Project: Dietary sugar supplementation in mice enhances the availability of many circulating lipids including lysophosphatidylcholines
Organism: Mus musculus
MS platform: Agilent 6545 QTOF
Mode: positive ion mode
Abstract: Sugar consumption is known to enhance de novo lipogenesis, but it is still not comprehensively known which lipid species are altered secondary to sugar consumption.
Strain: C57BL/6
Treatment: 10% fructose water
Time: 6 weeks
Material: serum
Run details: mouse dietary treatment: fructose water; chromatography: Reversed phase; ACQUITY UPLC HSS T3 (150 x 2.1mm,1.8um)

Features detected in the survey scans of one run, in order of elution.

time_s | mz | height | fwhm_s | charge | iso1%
1186 | 766.6 | 4.5e2 | 2 | - | -
1186 | 809.7 | 3.9e2 | 4 | - | -
1186 | 664.5 | 3.2e2 | 5 | - | -
1186 | 793.7 | 6.1e2 | 6 | - | -
1186 | 780.6 | 5.0e2 | 6 | - | -
1186 | 898.8 | 4.1e2 | 4 | - | -
1186 | 911.8 | 4.0e2 | 4 | - | -
1187 | 936.6 | 3.2e2 | 3 | - | -
1188 | 283.3 | 7.5e2 | 14 | - | -
1188 | 766.7 | 5.4e2 | 4 | - | -
1188 | 429.4 | 5.1e2 | 10 | - | -
1189 | 822.6 | 5.6e2 | 6 | - | -
1189 | 748.5 | 3.9e2 | 13 | - | -
1190 | 445.4 | 1.4e3 | 6 | 1 | 41
1190 | 430.4 | 4.6e2 | 5 | - | -
1190 | 612.6 | 1.0e3 | 5 | 1 | 44
1190 | 741.5 | 8.8e2 | 6 | 1 | 48
1190 | 577.5 | 4.2e2 | 4 | - | -
1191 | 633.5 | 5.6e2 | 5 | - | -
1191 | 667.5 | 4.1e2 | 6 | - | -
1191 | 664.5 | 3.0e2 | 3 | - | -
1191 | 587.5 | 2.8e2 | 8 | - | -
1192 | 744.5 | 4.4e2 | 5 | - | -
1192 | 529.5 | 3.7e2 | 4 | - | -
1193 | 684.2 | 7.9e2 | 6 | 1 | 55
1193 | 612.5 | 4.3e2 | 2 | - | -
1193 | 596.5 | 3.7e2 | 3 | - | -
1194 | 686.2 | 5.1e2 | 4 | - | -
1194 | 620.6 | 5.8e2 | 5 | 1 | 50
1194 | 685.3 | 5.6e2 | 10 | - | -
1195 | 659.5 | 7.1e2 | 5 | - | -
1195 | 634.6 | 4.1e2 | 3 | - | -
1195 | 660.5 | 5.4e2 | 11 | - | -
1195 | 339.3 | 5.4e2 | 7 | - | -
1196 | 283.3 | 7.6e2 | 11 | - | -
1196 | 603.5 | 4.8e2 | 4 | - | -
1196 | 744.5 | 3.1e2 | 4 | - | -
1196 | 936.6 | 3.1e2 | 7 | - | -
1197 | 616.6 | 4.1e2 | 4 | - | -
1198 | 599.4 | 8.1e2 | 7 | 1 | 48
1198 | 832.7 | 6.1e2 | 5 | - | -
1198 | 242.9 | 4.5e2 | 42 | - | -
1198 | 594.6 | 3.6e2 | 4 | - | -
1198 | 664.6 | 3.4e2 | 5 | - | -
1198 | 264.9 | 3.0e2 | 4 | - | -
1199 | 742.5 | 3.7e2 | 3 | - | -
1199 | 575.5 | 1.3e3 | 8 | 1 | 40
1199 | 589.5 | 3.8e2 | 2 | - | -
1199 | 632.6 | 3.2e2 | 6 | - | -
1200 | 167.1 | 1.7e3 | 6 | - | -
1200 | 801.7 | 7.7e2 | 8 | 1 | 58
1200 | 590.5 | 4.0e2 | 6 | - | -
1200 | 216.9 | 3.1e2 | 4 | - | -
1200 | 205.1 | 1.6e3 | 5 | - | -
1200 | 402.4 | 7.7e2 | 6 | - | -
1200 | 150.1 | 6.7e2 | 7 | - | -
1200 | 604.6 | 4.3e2 | 5 | - | -
1200 | 664.5 | 3.7e2 | 10 | - | -
1200 | 823.7 | 3.2e2 | 4 | - | -
1201 | 618.6 | 1.0e3 | 6 | - | -
1201 | 766.6 | 3.5e2 | 6 | - | -
1201 | 440.4 | 3.1e2 | 8 | - | -
1202 | 736.6 | 5.8e2 | 5 | 1 | 53
1203 | 716.4 | 3.6e2 | 19 | - | -
1203 | 892.5 | 4.1e2 | 34 | - | -
1203 | 484.4 | 3.6e2 | 12 | - | -
1204 | 589.5 | 3.5e2 | 3 | - | -
1205 | 808.7 | 2.7e2 | 4 | - | -
1205 | 369.4 | 1.5e3 | 13 | 1 | 36
1205 | 558.5 | 6.1e2 | 8 | - | -
1205 | 628.6 | 5.5e2 | 5 | - | -
1205 | 692.6 | 4.3e2 | 4 | - | -
1206 | 288.9 | 4.6e2 | 20 | - | -
1206 | 908.6 | 2.7e2 | 5 | - | -
1206 | 563.4 | 1.6e3 | 8 | 1 | 38
1206 | 678.6 | 6.3e2 | 4 | 1 | 53
1206 | 628.6 | 5.7e2 | 3 | - | -
1207 | 668.6 | 1.1e3 | 5 | 1 | 45
1207 | 646.6 | 6.0e2 | 6 | - | -
1207 | 440.4 | 3.3e2 | 7 | - | -
1207 | 733.7 | 3.1e2 | 2 | - | -
1207 | 704.5 | 4.1e2 | 48 | - | -
1208 | 741.5 | 4.8e2 | 6 | - | -
1209 | 806.7 | 3.1e2 | 3 | - | -
1209 | 792.6 | 2.6e2 | 5 | - | -
1209 | 687.5 | 3.8e2 | 7 | - | -
1210 | 227.0 | 6.0e2 | 149 | - | -
1210 | 685.4 | 3.1e2 | 10 | - | -
1211 | 283.3 | 7.0e2 | 22 | - | -
1212 | 716.4 | 3.2e2 | 3 | - | -
1213 | 780.7 | 3.3e2 | 5 | - | -
1214 | 836.6 | 4.4e2 | 7 | - | -
1217 | 725.5 | 4.6e2 | 5 | - | -
1217 | 748.5 | 3.2e2 | 7 | - | -
1217 | 660.5 | 4.1e2 | 7 | - | -
1218 | 288.9 | 3.6e2 | 10 | - | -
1219 | 806.7 | 3.0e2 | 5 | - | -
1221 | 625.5 | 3.3e2 | 3 | - | -
1222 | 741.5 | 4.4e2 | 9 | - | -
1223 | 1079.9 | 9.0e2 | 4 | 1 | 71
1223 | 666.6 | 4.0e2 | 6 | - | -
1223 | 551.4 | 3.9e2 | 3 | - | -
1223 | 688.6 | 6.5e2 | 8 | - | -
1225 | 656.6 | 5.9e2 | 3 | - | -
1225 | 769.6 | 5.2e2 | 5 | - | -
1225 | 850.7 | 4.3e2 | 5 | 1 | 71
1225 | 782.6 | 2.8e2 | 3 | - | -
1225 | 716.4 | 3.6e2 | 11 | - | -
1225 | 216.9 | 3.5e2 | 8 | - | -
1225 | 672.4 | 2.6e2 | 6 | - | -
1226 | 837.7 | 4.2e2 | 6 | - | -
1226 | 484.4 | 3.6e2 | 6 | - | -
1226 | 748.5 | 2.9e2 | 3 | - | -
1226 | 760.6 | 5.8e2 | 7 | 1 | 50
1226 | 816.7 | 4.0e2 | 7 | - | -
1226 | 221.0 | 3.5e2 | 17 | - | -
1227 | 656.6 | 5.0e2 | 3 | - | -
1227 | 680.7 | 1.5e3 | 6 | - | -
1227 | 593.6 | 1.1e3 | 6 | 1 | 55
1227 | 615.6 | 9.8e2 | 7 | 1 | 51
1227 | 694.7 | 8.3e2 | 6 | 1 | 47
1228 | 815.7 | 6.9e2 | 8 | - | -
1228 | 283.3 | 6.2e2 | 5 | - | -
1229 | 681.7 | 8.3e2 | 7 | - | -
1230 | 617.5 | 4.3e2 | 5 | - | -
1230 | 802.6 | 3.3e2 | 2 | - | -
1231 | 283.3 | 6.8e2 | 3 | - | -
1232 | 288.9 | 3.3e2 | 15 | - | -
1232 | 624.5 | 3.0e2 | 3 | - | -
1233 | 748.5 | 3.3e2 | 6 | - | -
1234 | 672.5 | 6.5e2 | 3 | - | -
1234 | 678.5 | 3.6e2 | 3 | - | -
1235 | 687.5 | 2.9e2 | 7 | - | -
1235 | 666.6 | 6.9e2 | 4 | - | -
1235 | 672.5 | 5.9e2 | 4 | - | -
1235 | 473.4 | 4.0e2 | 3 | - | -
1236 | 671.5 | 1.3e3 | 5 | 1 | 25
1236 | 677.5 | 7.3e2 | 6 | 1 | 53
1238 | 614.6 | 6.4e2 | 4 | - | -
1239 | 619.5 | 1.5e3 | 5 | 1 | 42
1239 | 658.6 | 5.8e2 | 6 | - | -
1239 | 794.7 | 3.9e2 | 5 | - | -
1239 | 899.8 | 3.6e2 | 4 | - | -
1239 | 936.6 | 2.7e2 | 3 | - | -
1240 | 850.7 | 5.2e2 | 4 | - | -
1241 | 284.3 | 3.1e2 | 9 | - | -
1243 | 802.6 | 9.2e2 | 6 | 1 | 56
1243 | 824.6 | 4.7e2 | 5 | - | -
1244 | 645.5 | 4.5e2 | 4 | - | -
1244 | 220.9 | 4.0e2 | 9 | - | -
1244 | 216.9 | 3.5e2 | 15 | - | -
1244 | 672.4 | 2.8e2 | 4 | - | -
1245 | 627.5 | 3.2e2 | 5 | - | -
1246 | 785.2 | 3.3e2 | 2 | - | -
1247 | 722.5 | 3.1e2 | 6 | - | -
1247 | 725.5 | 3.3e2 | 4 | - | -
1248 | 672.6 | 1.0e3 | 2 | - | -
1249 | 749.7 | 1.3e3 | 3 | - | -
1249 | 692.7 | 3.5e2 | 3 | - | -
1250 | 676.6 | 3.6e2 | 6 | - | -
1250 | 723.6 | 3.3e2 | 6 | - | -
1250 | 750.8 | 9.2e2 | 5 | - | -
1250 | 654.6 | 3.5e2 | 4 | - | -
1250 | 1318.2 | 3.4e2 | 2 | 1 | 82
1251 | 686.6 | 8.5e2 | 6 | - | -
1251 | 604.6 | 6.4e2 | 7 | - | -
1251 | 892.5 | 3.8e2 | 33 | - | -
1251 | 284.3 | 3.4e2 | 7 | - | -
1251 | 709.7 | 9.0e2 | 5 | 1 | 51
1251 | 792.7 | 8.6e2 | 5 | 1 | 48
1251 | 663.5 | 4.5e2 | 7 | - | -
1251 | 806.7 | 4.0e2 | 6 | - | -
1251 | 440.4 | 3.3e2 | 6 | - | -
1252 | 760.5 | 5.3e2 | 28 | - | -
1252 | 704.5 | 4.2e2 | 22 | - | -
1252 | 622.6 | 1.6e3 | 5 | 1 | 38
1252 | 687.6 | 5.1e2 | 8 | - | -
1252 | 723.7 | 4.6e2 | 3 | - | -
1252 | 748.5 | 4.0e2 | 7 | - | -
1253 | 743.5 | 3.6e2 | 11 | - | -
1253 | 716.4 | 4.2e2 | 15 | - | -
1254 | 698.6 | 1.1e3 | 10 | - | -
1254 | 646.6 | 2.7e2 | 4 | - | -
1255 | 768.7 | 1.1e3 | 10 | 1 | 58
1255 | 782.7 | 6.6e2 | 9 | - | -
1255 | 699.6 | 5.2e2 | 10 | - | -
1255 | 705.6 | 3.2e2 | 7 | - | -
1257 | 704.6 | 8.8e2 | 9 | - | -
1257 | 719.5 | 3.5e2 | 7 | - | -
1257 | 663.6 | 2.9e2 | 3 | - | -
1258 | 783.7 | 3.2e2 | 5 | - | -
1260 | 576.5 | 7.4e2 | 4 | - | -
1260 | 663.5 | 3.3e2 | 14 | - | -
1260 | 624.6 | 5.3e2 | 9 | - | -
1260 | 512.5 | 3.1e2 | 5 | - | -
1261 | 704.6 | 4.2e2 | 4 | - | -
1262 | 288.9 | 4.4e2 | 6 | - | -
1263 | 848.7 | 3.7e2 | 6 | - | -
1263 | 672.4 | 3.1e2 | 4 | - | -
1264 | 220.9 | 3.5e2 | 7 | - | -
1264 | 752.6 | 7.0e2 | 10 | - | -
1264 | 808.6 | 6.6e2 | 13 | - | -
1264 | 629.5 | 4.6e2 | 4 | - | -
1265 | 716.4 | 3.3e2 | 13 | - | -
1265 | 744.5 | 3.1e2 | 9 | - | -
1266 | 705.5 | 1.1e3 | 10 | 1 | 43
1266 | 727.5 | 1.1e3 | 11 | - | -
1266 | 650.6 | 6.5e2 | 5 | - | -
1266 | 722.5 | 6.2e2 | 13 | - | -
1266 | 651.6 | 4.8e2 | 2 | - | -
1267 | 672.6 | 7.8e2 | 4 | 1 | 50
1267 | 242.9 | 3.2e2 | 6 | - | -
1269 | 624.6 | 4.6e2 | 9 | - | -
1271 | 792.7 | 9.9e2 | 9 | - | -
1271 | 722.6 | 6.3e2 | 8 | - | -
1271 | 743.5 | 4.6e2 | 9 | - | -
1272 | 744.6 | 5.4e2 | 4 | - | -
1272 | 806.7 | 5.0e2 | 8 | - | -
1272 | 690.6 | 4.5e2 | 3 | - | -
1273 | 793.7 | 6.9e2 | 8 | - | -
1273 | 220.9 | 3.1e2 | 3 | - | -
1274 | 749.5 | 1.3e3 | 5 | - | -
1274 | 790.7 | 4.4e2 | 6 | - | -
1274 | 429.4 | 3.0e2 | 2 | - | -
1274 | 668.7 | 3.0e2 | 5 | - | -
1274 | 745.6 | 3.9e2 | 3 | - | -
1275 | 284.3 | 3.2e2 | 10 | - | -
1275 | 723.7 | 1.1e3 | 5 | 1 | 54
1275 | 737.8 | 4.9e2 | 5 | - | -
1276 | 636.6 | 1.7e3 | 6 | 1 | 43
1276 | 618.6 | 8.2e2 | 5 | 1 | 54
1276 | 820.6 | 4.6e2 | 15 | - | -
1276 | 705.6 | 4.3e2 | 3 | - | -
1277 | 723.6 | 4.5e2 | 13 | - | -
1278 | 820.6 | 5.9e2 | 2 | - | -
1278 | 699.6 | 5.6e2 | 6 | - | -
1278 | 717.5 | 3.2e2 | 4 | - | -
1279 | 704.6 | 1.7e3 | 7 | 1 | 44
1279 | 311.2 | 6.1e2 | 5 | - | -
1279 | 696.6 | 4.4e2 | 6 | - | -
1279 | 679.6 | 3.5e2 | 3 | - | -
1279 | 725.6 | 3.2e2 | 4 | - | -
1280 | 698.6 | 9.6e2 | 7 | - | -
1280 | 719.5 | 5.7e2 | 7 | - | -
1280 | 293.2 | 1.2e3 | 5 | - | -
1280 | 820.6 | 6.1e2 | 6 | 1 | 63
1281 | 782.7 | 8.0e2 | 7 | 1 | 60
1281 | 725.5 | 3.4e2 | 7 | - | -
1282 | 748.5 | 3.4e2 | 25 | - | -
1283 | 731.6 | 3.6e2 | 3 | - | -
1283 | 892.5 | 3.6e2 | 59 | - | -
1285 | 820.6 | 4.8e2 | 7 | - | -
1286 | 647.6 | 9.3e2 | 6 | 1 | 48
1286 | 657.5 | 3.4e2 | 3 | - | -
1287 | 529.5 | 1.0e3 | 5 | 1 | 40
1287 | 545.5 | 2.7e2 | 3 | - | -
1287 | 641.5 | 1.1e3 | 5 | 1 | 46
1287 | 288.9 | 4.0e2 | 20 | - | -
1289 | 861.3 | 1.5e3 | 5 | 1 | 64
1290 | 716.4 | 3.7e2 | 38 | - | -
1291 | 864.5 | 2.7e2 | 5 | - | -
1292 | 671.5 | 9.9e2 | 7 | 1 | 52
1292 | 660.6 | 4.9e2 | 4 | - | -
1292 | 672.5 | 5.4e2 | 6 | - | -
1293 | 440.4 | 3.4e2 | 4 | - | -
1293 | 700.4 | 2.7e2 | 5 | - | -
1294 | 484.4 | 6.5e2 | 19 | - | -
1295 | 709.6 | 7.2e2 | 13 | 1 | 56
1297 | 663.5 | 3.7e2 | 4 | - | -
1297 | 688.6 | 4.3e2 | 5 | - | -
1298 | 737.8 | 1.7e3 | 5 | 1 | 57
1298 | 632.6 | 1.2e3 | 4 | 1 | 58
1298 | 751.8 | 7.9e2 | 6 | 1 | 63
1298 | 216.9 | 3.2e2 | 26 | - | -
1299 | 936.6 | 2.6e2 | 5 | - | -
1300 | 748.6 | 3.2e2 | 9 | - | -
1300 | 631.6 | 6.7e2 | 6 | - | -
1300 | 734.6 | 5.9e2 | 6 | - | -
1301 | 790.7 | 5.4e2 | 6 | - | -
1301 | 725.5 | 3.9e2 | 5 | - | -
1303 | 792.6 | 3.1e2 | 6 | - | -
1304 | 993.7 | 3.0e2 | 4 | - | -
1305 | 383.3 | 1.0e3 | 6 | - | -
1305 | 384.3 | 4.9e2 | 4 | - | -
1305 | 288.9 | 3.2e2 | 13 | - | -
1306 | 284.3 | 3.8e2 | 5 | - | -
1307 | 696.6 | 9.3e2 | 7 | 1 | 52
1307 | 780.7 | 8.2e2 | 7 | 1 | 62
1307 | 701.6 | 1.4e3 | 5 | 1 | 50
1307 | 868.7 | 3.4e2 | 5 | - | -
1308 | 704.5 | 3.3e2 | 21 | - | -
1310 | 734.6 | 8.4e2 | 6 | 1 | 54
1310 | 657.6 | 4.1e2 | 4 | - | -
1310 | 748.6 | 3.9e2 | 4 | - | -
1312 | 669.5 | 5.0e2 | 18 | - | -
1312 | 800.7 | 3.6e2 | 9 | - | -
1313 | 783.6 | 6.7e2 | 8 | 1 | 47
1313 | 752.6 | 4.0e2 | 6 | - | -
1313 | 672.4 | 3.0e2 | 6 | - | -
1313 | 216.9 | 3.7e2 | 5 | - | -
1314 | 695.6 | 5.1e2 | 8 | - | -
1314 | 772.7 | 4.3e2 | 5 | - | -
1315 | 748.7 | 3.4e2 | 3 | - | -
1316 | 1019.7 | 5.3e2 | 4 | 1 | 64
1316 | 1014.8 | 3.6e2 | 4 | 1 | 97
1317 | 969.7 | 3.2e2 | 3 | - | -
1317 | 936.6 | 3.2e2 | 8 | - | -
1318 | 964.7 | 3.8e2 | 3 | - | -
1318 | 776.7 | 4.6e2 | 3 | - | -
1322 | 776.7 | 9.9e2 | 4 | - | -
1323 | 777.7 | 8.1e2 | 10 | - | -
1323 | 933.3 | 1.7e3 | 5 | 1 | 93
1323 | 672.6 | 1.1e3 | 5 | - | -
1323 | 727.5 | 7.3e2 | 8 | 1 | 60
1323 | 303.2 | 5.1e2 | 6 | - | -
1324 | 671.6 | 1.5e3 | 9 | - | -
1324 | 748.5 | 4.8e2 | 130 | - | -
1324 | 1401.2 | 3.2e2 | 3 | - | -
1324 | 776.7 | 1.4e3 | 5 | - | -
1324 | 937.3 | 4.2e2 | 4 | - | -
1324 | 790.7 | 3.3e2 | 7 | - | -
1324 | 515.4 | 2.6e2 | 4 | - | -
1326 | 284.3 | 3.1e2 | 5 | - | -
1326 | 778.7 | 2.8e2 | 5 | - | -
1326 | 383.3 | 9.7e2 | 7 | 1 | 42
1326 | 1010.8 | 6.0e2 | 7 | 1 | 91
1326 | 706.6 | 4.9e2 | 5 | - | -
1326 | 962.7 | 4.6e2 | 5 | - | -
1327 | 1040.8 | 3.0e2 | 4 | - | -
1328 | 961.7 | 7.4e2 | 5 | - | -
1328 | 733.6 | 6.2e2 | 8 | - | -
1328 | 798.7 | 9.4e2 | 6 | 1 | 56
1329 | 812.7 | 3.6e2 | 4 | - | -
1329 | 367.3 | 7.7e2 | 15 | - | -
1329 | 996.7 | 7.6e2 | 5 | - | -
1329 | 440.4 | 3.3e2 | 10 | - | -
1330 | 990.8 | 1.0e3 | 5 | 1 | 71
1331 | 995.7 | 9.8e2 | 5 | - | -
1331 | 766.7 | 6.6e2 | 4 | - | -
1331 | 752.7 | 4.3e2 | 4 | - | -
1331 | 992.8 | 3.9e2 | 4 | - | -
1331 | 864.7 | 3.6e2 | 6 | - | -
1331 | 368.3 | 3.4e2 | 3 | - | -
1332 | 283.3 | 8.4e2 | 36 | - | -
1332 | 716.4 | 4.0e2 | 24 | - | -
1332 | 869.7 | 3.8e2 | 6 | - | -
1332 | 780.7 | 3.2e2 | 2 | - | -
1332 | 724.7 | 5.4e2 | 6 | - | -
1333 | 647.6 | 4.1e2 | 6 | - | -
1333 | 633.6 | 2.4e2 | 3 | - | -
1333 | 767.7 | 3.8e2 | 6 | - | -
1334 | 752.7 | 6.2e2 | 3 | - | -
1335 | 703.5 | 5.4e2 | 8 | - | -
1336 | 659.6 | 5.8e2 | 9 | - | -
1337 | 757.6 | 1.2e3 | 6 | 1 | 75
1337 | 752.7 | 9.1e2 | 4 | 1 | 50
1337 | 779.7 | 2.5e2 | 4 | - | -
1337 | 987.7 | 1.0e3 | 7 | 1 | 65
1337 | 623.5 | 3.4e2 | 2 | - | -
1337 | 969.8 | 3.4e2 | 4 | - | -
1338 | 1036.8 | 1.1e3 | 6 | 1 | 75
1338 | 765.6 | 5.1e2 | 17 | - | -
1338 | 1050.9 | 4.7e2 | 6 | 1 | 72
1338 | 822.7 | 4.7e2 | 6 | 1 | 83
1338 | 633.6 | 3.6e2 | 4 | - | -
1339 | 833.6 | 7.0e2 | 6 | 1 | 49
1339 | 515.4 | 3.5e2 | 8 | - | -
1339 | 882.7 | 1.7e3 | 6 | 1 | 64
1339 | 795.6 | 1.1e3 | 6 | 1 | 60
1339 | 853.7 | 3.7e2 | 5 | - | -
1339 | 918.7 | 2.7e2 | 2 | - | -
1340 | 916.7 | 1.0e3 | 11 | - | -
1340 | 839.7 | 8.5e2 | 6 | 1 | 77
1340 | 989.7 | 3.2e2 | 7 | - | -
1340 | 798.7 | 3.7e2 | 5 | - | -
1341 | 1016.8 | 9.3e2 | 5 | 1 | 77
1341 | 1037.8 | 5.6e2 | 3 | - | -
1341 | 745.6 | 3.3e2 | 4 | - | -
1341 | 1021.7 | 7.3e2 | 6 | 1 | 84
1342 | 319.2 | 6.9e2 | 5 | - | -
1342 | 776.7 | 9.5e2 | 5 | - | -
1342 | 731.6 | 3.9e2 | 4 | - | -
1343 | 917.7 | 7.4e2 | 10 | - | -
1343 | 895.7 | 5.5e2 | 5 | 1 | 63
1343 | 659.6 | 5.1e2 | 2 | - | -
1344 | 890.7 | 5.6e2 | 8 | 1 | 71
1344 | 986.8 | 4.4e2 | 8 | - | -
1345 | 921.7 | 9.1e2 | 10 | 1 | 64
1345 | 338.3 | 6.1e2 | 71 | - | -
1345 | 937.7 | 3.0e2 | 6 | - | -
1346 | 216.9 | 3.3e2 | 2 | - | -
1349 | 367.3 | 5.6e2 | 6 | - | -
1349 | 663.6 | 1.5e3 | 2 | - | -
1349 | 1062.9 | 1.0e3 | 6 | 1 | 79
1349 | 766.7 | 9.4e2 | 3 | - | -
1349 | 1013.7 | 8.7e2 | 7 | 1 | 75
1349 | 983.3 | 8.6e2 | 5 | 1 | 59
1349 | 1076.9 | 4.5e2 | 4 | 1 | 101
1349 | 1020.8 | 2.7e2 | 4 | - | -
1350 | 949.7 | 1.5e3 | 8 | - | -
